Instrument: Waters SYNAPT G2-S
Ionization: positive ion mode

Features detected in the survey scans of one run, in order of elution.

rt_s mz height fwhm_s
1204 102.021 1.4e2 19
1204 244.023 1.3e2 6
1205 227.017 2.4e2 7
1205 688.199 1.9e2 7
1206 464.999 3.0e2 24
1206 356.965 2.6e2 30
1206 799.236 2.3e2 9
1206 614.482 1.2e2 8
1207 287.045 4.2e2 12
1207 400.973 3.0e2 18
1207 226.179 3.0e2 6
1207 612.178 2.6e2 14
1207 385.997 1.8e2 20
1208 230.247 1.5e2 49
1209 182.191 2.3e2 10
1209 693.169 1.4e2 9
1211 686.205 4.0e2 15
1211 143.040 3.4e2 18
1211 751.241 2.8e2 8
1211 280.980 2.6e2 14
1211 258.961 2.3e2 14
1211 325.011 1.6e2 16
1211 449.026 1.3e2 9
1212 324.990 3.6e2 17
1212 540.983 2.9e2 22
1212 516.538 1.6e2 8
1212 779.155 1.5e2 25
1212 406.998 1.2e2 12
1213 752.235 2.7e2 20
1213 271.167 1.6e2 21
1214 833.244 4.4e2 5
1214 230.137 3.2e2 6
1214 116.986 2.8e2 5
1214 184.000 2.2e2 14
1214 658.508 2.0e2 7
1214 525.013 2.0e2 11
1214 762.212 1.5e2 7
1214 342.982 1.5e2 6
1214 481.979 1.4e2 12
1214 300.987 1.2e2 8
1215 323.991 4.6e2 20
1215 383.995 3.9e2 3
1215 240.001 2.7e2 7
1215 241.002 2.5e2 17
1215 556.965 2.1e2 27
1215 126.030 2.1e2 21
1215 449.019 1.9e2 7
1215 637.465 1.8e2 9
1215 140.989 1.6e2 12
1216 496.956 2.7e2 22
1216 761.224 2.2e2 29
1216 402.969 1.7e2 12
1216 401.215 1.3e2 18
1216 694.185 1.2e2 10
1217 799.247 4.4e2 16
1217 306.305 4.1e2 7
1217 326.375 3.4e2 7
1217 245.017 3.1e2 12
1217 465.005 2.8e2 7
1217 241.274 2.7e2 6
1217 267.039 1.9e2 7
1217 199.978 1.6e2 14
1217 187.126 1.5e2 8
1217 139.123 1.4e2 7
1217 242.285 1.2e2 6
1218 133.066 2.6e2 7
1218 551.634 1.8e2 13
1218 100.972 1.5e2 92
1219 459.466 3.1e2 13
1219 165.114 2.1e2 16
1219 443.027 1.9e2 21
1219 280.095 1.7e2 14
1219 209.153 1.7e2 21
1219 243.990 1.6e2 8
1219 420.971 1.5e2 6
1219 422.979 1.3e2 10
1220 111.092 4.0e2 24
1220 399.975 3.4e2 18
1220 404.986 2.8e2 4
1220 228.012 1.7e2 9
1220 389.016 1.5e2 22
1220 183.002 1.4e2 6
1220 527.003 1.3e2 10
1220 712.211 1.2e2 18
1221 169.134 2.6e2 20
1221 340.984 1.8e2 12
1221 148.086 1.8e2 34
1222 212.236 4.0e2 29
1222 459.479 3.4e2 18
1222 693.177 2.5e2 7
1222 225.024 2.2e2 13
1222 369.018 2.1e2 25
1223 404.993 3.7e2 6
1223 309.009 3.7e2 22
1223 260.955 2.5e2 20
1223 801.241 2.4e2 6
1223 835.246 1.9e2 14
1223 156.966 1.7e2 11
1223 129.139 1.7e2 23
1223 488.512 1.5e2 6
1223 239.148 1.2e2 8
1223 286.336 1.2e2 20
1223 368.423 1.2e2 20
1224 267.036 2.3e2 26
1224 258.966 2.0e2 8
1224 540.990 1.7e2 8
1224 310.199 1.6e2 12
1224 663.449 1.5e2 9
1225 711.207 2.7e2 26
1225 224.024 2.6e2 24
1225 300.025 2.4e2 19
1225 614.483 1.4e2 11
1227 480.976 4.5e2 21
1227 230.142 3.1e2 12
1227 570.594 1.4e2 19
1228 550.631 2.2e2 12
1228 799.231 1.9e2 10
1228 612.173 1.7e2 10
1229 487.505 4.3e2 24
1229 467.005 1.7e2 10
1230 308.016 2.9e2 12
1230 833.226 2.5e2 4
1230 694.180 1.7e2 7
1230 429.239 1.5e2 16
1231 751.240 3.0e2 7
1231 139.124 2.7e2 5
1231 399.250 2.4e2 13
1231 302.020 2.3e2 8
1231 802.244 1.5e2 9
1232 348.325 2.6e2 20
1232 413.265 1.3e2 12
1233 335.342 1.7e2 11
1234 610.188 3.5e2 10
1234 835.229 2.8e2 15
1234 663.450 1.8e2 8
1234 801.246 1.7e2 5
1234 244.021 1.5e2 31
1234 346.345 1.2e2 4
1235 257.963 2.1e2 14
1235 143.042 1.9e2 6
1235 693.168 1.8e2 12
1235 466.000 1.6e2 15
1236 368.021 2.5e2 16
1236 340.988 1.9e2 5
1236 127.025 1.2e2 18
1237 832.241 4.6e2 10
1237 260.957 2.7e2 25
1237 241.271 2.2e2 21
1237 102.019 1.3e2 6
1238 540.991 1.3e2 11
1238 227.019 1.2e2 11
1240 836.234 1.2e2 23
1240 339.972 1.2e2 5
1241 326.375 2.8e2 19
1241 536.164 2.2e2 15
1241 160.045 1.4e2 27
1242 383.999 3.9e2 18
1242 194.154 3.0e2 7
1242 198.161 2.1e2 7
1242 184.000 1.8e2 14
1242 302.017 1.8e2 11
1242 278.949 1.7e2 12
1242 199.180 1.6e2 15
1242 703.500 1.5e2 13
1242 288.045 1.4e2 9
1242 141.006 1.2e2 15
1243 262.980 4.3e2 23
1243 480.978 3.3e2 14
1243 800.251 3.0e2 24
1243 525.006 2.3e2 18
1243 101.950 1.7e2 12
1243 781.150 1.6e2 15
1243 280.978 1.5e2 27
1243 637.465 1.4e2 7
1244 240.003 2.1e2 7
1244 663.451 2.0e2 13
1244 400.973 1.9e2 21
1244 614.479 1.5e2 8
1244 280.095 1.5e2 18
1244 274.976 1.4e2 8
1244 613.181 1.2e2 16
1245 165.050 4.2e2 9
1245 324.987 3.8e2 11
1245 761.215 3.8e2 38
1245 102.010 2.2e2 12
1245 402.408 2.2e2 13
1245 302.023 2.2e2 4
1245 140.988 1.7e2 8
1245 339.967 1.7e2 7
1245 207.123 1.3e2 24
1245 525.012 1.2e2 7
1246 835.233 3.3e2 32
1246 258.280 2.7e2 22
1246 360.958 1.9e2 17
1246 711.195 1.9e2 10
1246 300.990 1.4e2 14
1247 323.991 4.3e2 15
1247 228.008 3.9e2 11
1247 143.039 3.1e2 7
1247 801.245 2.1e2 22
1247 187.125 1.4e2 19
1248 244.979 2.1e2 8
1248 258.961 2.1e2 7
1248 184.996 1.9e2 18
1248 123.041 1.7e2 11
1248 247.165 1.5e2 12
1248 267.033 1.4e2 8
1248 271.165 1.3e2 17
1248 156.964 1.2e2 11
1249 308.012 3.8e2 10
1249 244.018 1.8e2 6
1249 209.153 1.6e2 16
1249 694.180 1.6e2 15
1249 170.065 1.5e2 22
1250 687.199 3.2e2 4
1250 247.004 2.7e2 11
1250 556.963 2.6e2 9
1250 611.174 2.1e2 10
1250 200.974 1.7e2 17
1250 278.953 1.7e2 7
1252 833.226 3.0e2 5
1252 303.016 2.4e2 17
1252 245.016 2.0e2 28
1252 762.216 1.8e2 8
1253 404.990 3.9e2 28
1253 181.169 1.9e2 21
1253 422.978 1.3e2 12
1254 834.237 4.5e2 31
1254 225.027 1.9e2 16
1254 422.952 1.8e2 9
1254 389.015 1.2e2 17
1255 243.985 2.8e2 16
1255 368.020 1.6e2 5
1255 274.976 1.5e2 19
1256 170.128 2.9e2 14
1256 762.206 1.9e2 29
1256 325.008 1.3e2 11
1256 102.022 1.2e2 8
1256 439.173 1.2e2 18
1256 214.958 1.2e2 13
1257 464.998 4.2e2 10
1257 230.140 3.0e2 22
1257 399.975 2.8e2 18
1257 148.087 2.2e2 6
1257 342.983 1.8e2 26
1257 172.943 1.3e2 17
1258 687.196 3.3e2 15
1258 326.378 3.0e2 15
1258 752.230 2.9e2 22
1258 465.005 1.8e2 11
1258 481.981 1.4e2 9
1258 278.949 1.3e2 18
1259 175.132 2.6e2 30
1259 267.038 2.4e2 15
1259 385.994 1.7e2 9
1259 324.982 1.5e2 9
1259 229.005 1.4e2 9
1259 107.009 1.4e2 25
1259 681.489 1.3e2 23
1259 355.068 1.2e2 9
1260 836.234 1.8e2 28
1260 762.222 1.8e2 12
1260 241.001 1.4e2 12
1260 156.966 1.3e2 8
1261 213.112 2.9e2 10
1261 309.015 2.3e2 11
1261 149.023 2.0e2 30
1262 614.482 1.6e2 26
1262 207.124 1.3e2 5
1262 199.978 1.3e2 8
1262 243.981 1.3e2 9
1264 306.304 2.6e2 7
1264 226.021 2.1e2 7
1264 413.265 1.6e2 15
1265 388.393 3.6e2 6
1265 496.953 2.8e2 29
1265 802.245 1.8e2 28
1265 187.125 1.8e2 8
1265 344.980 1.4e2 8
1266 833.253 1.7e2 14
1267 551.633 2.7e2 6
1267 323.984 2.7e2 6
1267 466.997 1.9e2 7
1267 779.146 1.7e2 18
1267 715.156 1.6e2 7
1268 103.006 3.2e2 11
1268 302.021 2.8e2 18
1268 685.211 2.7e2 12
1268 139.122 2.4e2 11
1268 356.964 1.8e2 6
1268 346.310 1.7e2 6
1268 230.248 1.6e2 21
1268 541.986 1.3e2 8
1269 143.039 2.9e2 6
1269 306.307 2.4e2 4
1269 165.114 2.3e2 14
1269 260.956 2.2e2 19
1269 300.023 2.0e2 10
1269 693.182 1.9e2 10
1270 287.047 2.3e2 11
1270 303.017 1.6e2 9
1270 360.959 1.3e2 8
1270 288.041 1.2e2 9
1271 686.190 3.2e2 6
1271 570.594 2.4e2 17
1271 465.999 2.1e2 19
1271 160.046 1.5e2 63
1271 229.004 1.3e2 8
1272 761.208 3.5e2 6
1272 801.242 2.9e2 6
1272 612.186 1.9e2 12
1272 834.249 1.6e2 10
1272 268.036 1.4e2 14
1272 481.975 1.2e2 27
1273 384.001 3.1e2 15
1273 125.018 2.3e2 9
1274 116.986 2.7e2 12
1274 280.097 1.9e2 27
1274 402.406 1.8e2 7
1274 126.030 1.7e2 18
1274 687.206 1.6e2 16
1274 712.209 1.5e2 18
1276 309.010 3.4e2 17
1276 399.980 2.0e2 10
1276 400.971 1.8e2 15
1276 615.948 1.3e2 9
1277 356.965 1.7e2 12
1277 383.991 1.7e2 12
1278 368.021 1.3e2 11
1279 245.020 2.1e2 7
1279 170.066 1.5e2 38
1280 799.242 4.5e2 8
1280 241.270 3.0e2 19
1280 271.166 2.2e2 19
1280 466.995 2.0e2 9
1280 346.308 1.9e2 35
1281 404.990 3.4e2 26
1281 225.022 3.1e2 8
1281 359.239 3.1e2 10
1281 465.001 2.3e2 16
1281 389.017 1.5e2 15
1281 274.975 1.4e2 4
1281 344.981 1.4e2 8
1282 101.020 4.3e2 15
1282 257.967 3.9e2 10
1282 711.208 3.7e2 5
1282 230.141 2.9e2 11
1282 217.104 2.7e2 15
1282 229.007 1.9e2 6
1283 525.005 1.2e2 12
1284 104.992 4.1e2 16
1284 308.013 3.7e2 33
1284 800.243 3.6e2 13
1284 209.153 1.8e2 7
1284 715.161 1.6e2 16
1284 389.013 1.5e2 24
1284 101.950 1.5e2 20
1284 227.018 1.4e2 20
1284 405.991 1.4e2 38
1285 268.031 2.1e2 20
1285 354.289 2.0e2 12
1285 258.277 1.6e2 3
1286 262.979 4.5e2 5
1286 801.235 1.7e2 13
1286 339.968 1.6e2 21
1287 200.973 1.8e2 20
1287 107.060 1.3e2 7
1287 449.017 1.2e2 12
1288 611.183 3.3e2 16
1288 326.377 3.0e2 22
1288 693.184 1.5e2 22
1288 242.993 1.3e2 5
1288 213.114 1.3e2 16
1288 834.219 1.2e2 7
1289 466.000 1.7e2 27
1289 194.150 1.2e2 8
1290 243.019 4.3e2 24
1290 762.218 2.4e2 10
1290 835.237 2.4e2 14
1290 694.181 1.6e2 29
1290 123.040 1.5e2 44
1290 209.171 1.5e2 7
1292 414.950 3.3e2 20
1292 228.008 2.8e2 12
1292 268.036 2.0e2 5
1292 360.955 1.9e2 19
1292 199.978 1.7e2 10
1292 302.018 1.6e2 13
1292 342.984 1.5e2 12
1292 247.165 1.3e2 7
1293 761.209 2.8e2 16
1293 230.247 1.6e2 8
1293 286.339 1.2e2 8
1294 610.184 4.0e2 7
1294 687.198 3.6e2 12
1294 199.180 2.3e2 19
1294 663.452 1.9e2 19
1294 240.002 1.6e2 13
1295 383.998 2.9e2 9
1295 247.001 2.8e2 22
